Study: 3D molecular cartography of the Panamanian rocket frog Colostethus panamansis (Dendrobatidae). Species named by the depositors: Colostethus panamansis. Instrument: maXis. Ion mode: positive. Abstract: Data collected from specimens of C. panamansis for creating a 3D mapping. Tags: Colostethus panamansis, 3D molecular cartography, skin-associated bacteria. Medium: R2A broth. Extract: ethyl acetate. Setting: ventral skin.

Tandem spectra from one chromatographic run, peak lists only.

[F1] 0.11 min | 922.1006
strong (>30%): 922.0958
medium (5-30%): 174.0614 175.0628 504.0459 577.1049 622.0820 679.0398 714.0649 747.0399 920.1948

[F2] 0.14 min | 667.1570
strong (>30%): 622.0877
medium (5-30%): 152.0689 478.0318 540.0720 623.0905
weak (<5%): 272.0211 557.0404

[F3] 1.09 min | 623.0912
strong (>30%): 478.0354 540.0568 623.0920
medium (5-30%): 289.9727 394.0091 414.0150 416.0151 456.0317 476.0410 558.0721

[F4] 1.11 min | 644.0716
strong (>30%): 122.9343 242.9474 644.0670
medium (5-30%): 190.9304 226.9737 258.9212 260.9242 274.9017 288.9422 304.9236

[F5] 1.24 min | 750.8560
strong (>30%): 122.9353 242.9480 258.9232 274.8984
medium (5-30%): 174.9529 190.9299 206.9032 260.9213 326.9192 394.9104

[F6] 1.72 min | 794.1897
strong (>30%): 173.1077 622.0878
medium (5-30%): 116.0808 174.1102 623.0921

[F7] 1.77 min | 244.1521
strong (>30%): 127.0978 141.0779 170.0831 225.1454
medium (5-30%): 112.0627 134.1035 142.0832 187.1235 226.1417 228.1249

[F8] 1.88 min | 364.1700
strong (>30%): 152.0725 189.1025
medium (5-30%): 110.0811 126.0641 130.0599 148.0728 153.0539 171.0906 203.0695 205.1037

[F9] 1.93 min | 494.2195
strong (>30%): 157.0750 175.0875 187.0856 189.1041 203.0853 217.0988 260.1128 278.1236
medium (5-30%): 126.0644 154.0603

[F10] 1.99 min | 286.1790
strong (>30%): 181.1127 209.1138 227.1253 286.1766
medium (5-30%): 173.1077 175.1356 208.1251 210.1167 228.1254 269.1538

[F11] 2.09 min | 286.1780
strong (>30%): 181.1145 209.1113 227.1238
medium (5-30%): 98.0690 139.0615 182.1185 199.1254 210.1163 228.1289 286.1772

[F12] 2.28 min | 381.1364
strong (>30%): 219.0653 381.1365
medium (5-30%): 110.0795 178.0977 319.1411
weak (<5%): 98.9868 129.1561 186.0648 217.9935 223.1767

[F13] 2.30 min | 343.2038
strong (>30%): 181.1133 209.1100 286.1771 343.2045
medium (5-30%): 115.0959 173.1098 215.1525 251.1384 269.1509 309.1468

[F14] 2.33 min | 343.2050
strong (>30%): 181.1150 209.1121 286.1801 343.2068
medium (5-30%): 112.0974 172.1272 173.1080 215.1598 251.1362 252.1258

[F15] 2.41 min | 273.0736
strong (>30%): 116.0440
medium (5-30%): 114.0630 116.0848 139.1020 157.0732 175.0888 212.1274 213.1272 229.1562 259.0044

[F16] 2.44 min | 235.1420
strong (>30%): 110.0813 235.1408
medium (5-30%): 112.0857 154.0866 162.1190 163.1190 190.1166 207.1395 217.1260 218.1109

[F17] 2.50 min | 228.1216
strong (>30%): 141.0796
medium (5-30%): 141.1180 169.0768 184.9661 203.9847 211.0882
weak (<5%): 130.0622 165.0772 167.1001 194.9602

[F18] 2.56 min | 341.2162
strong (>30%): 147.0870 244.1546
medium (5-30%): 116.0842 130.0680 158.1103 169.0830 195.0938 227.1240 245.1643 284.1513

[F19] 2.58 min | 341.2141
strong (>30%): 147.0895 244.1511
medium (5-30%): 116.1125 129.1145 130.0631 152.0885 158.1112 175.1322 245.1537 341.2148

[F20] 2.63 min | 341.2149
strong (>30%): 147.0905 244.1512
medium (5-30%): 130.0621 140.0185 151.0717 173.0479 195.0907 215.1349 226.1397 227.1278

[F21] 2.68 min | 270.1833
strong (>30%): 211.1270
medium (5-30%): 141.0783 165.1185 183.1322 212.1334 270.1801

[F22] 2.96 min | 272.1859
strong (>30%): 211.1278 212.1315
medium (5-30%): 141.0793 153.1187 165.1226 166.1222 166.9660 169.1511 183.1312 270.1782

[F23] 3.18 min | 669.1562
strong (>30%): 235.0167 346.0725 622.0828
medium (5-30%): 112.0629 134.0408 145.0663 347.0776 473.1013 540.0628 623.0801

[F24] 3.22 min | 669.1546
strong (>30%): 235.0203 346.0728 622.0887
medium (5-30%): 112.0603 134.0417 163.0681 191.0601 347.0873 540.0458 623.0842

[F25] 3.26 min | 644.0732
strong (>30%): 112.0612 644.0705
medium (5-30%): 113.0712 136.1004 173.0662 226.1014 296.1328 324.0949 335.2095 346.0677

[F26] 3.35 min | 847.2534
strong (>30%): 226.1771
medium (5-30%): 209.1500 210.1524 227.1799

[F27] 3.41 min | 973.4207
strong (>30%): 145.0628 163.0740 325.1391
medium (5-30%): 97.0357 127.0517 181.0847 326.1459 535.2335 548.5931 557.2212

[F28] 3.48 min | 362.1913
strong (>30%): 217.1008 263.1101
medium (5-30%): 130.0589 148.0754 152.0749 167.0926 172.0798 182.0599 215.1174 233.1347

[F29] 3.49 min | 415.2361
strong (>30%): 158.1063 175.1369 213.1056 415.2320
medium (5-30%): 147.0910 155.0954 189.1015 195.0940 227.1285 244.1482

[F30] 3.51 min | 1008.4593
strong (>30%): 145.0634 163.0755 325.1432
medium (5-30%): 127.0474 164.0797 263.1174 289.1178 326.1536 515.1902 677.2617
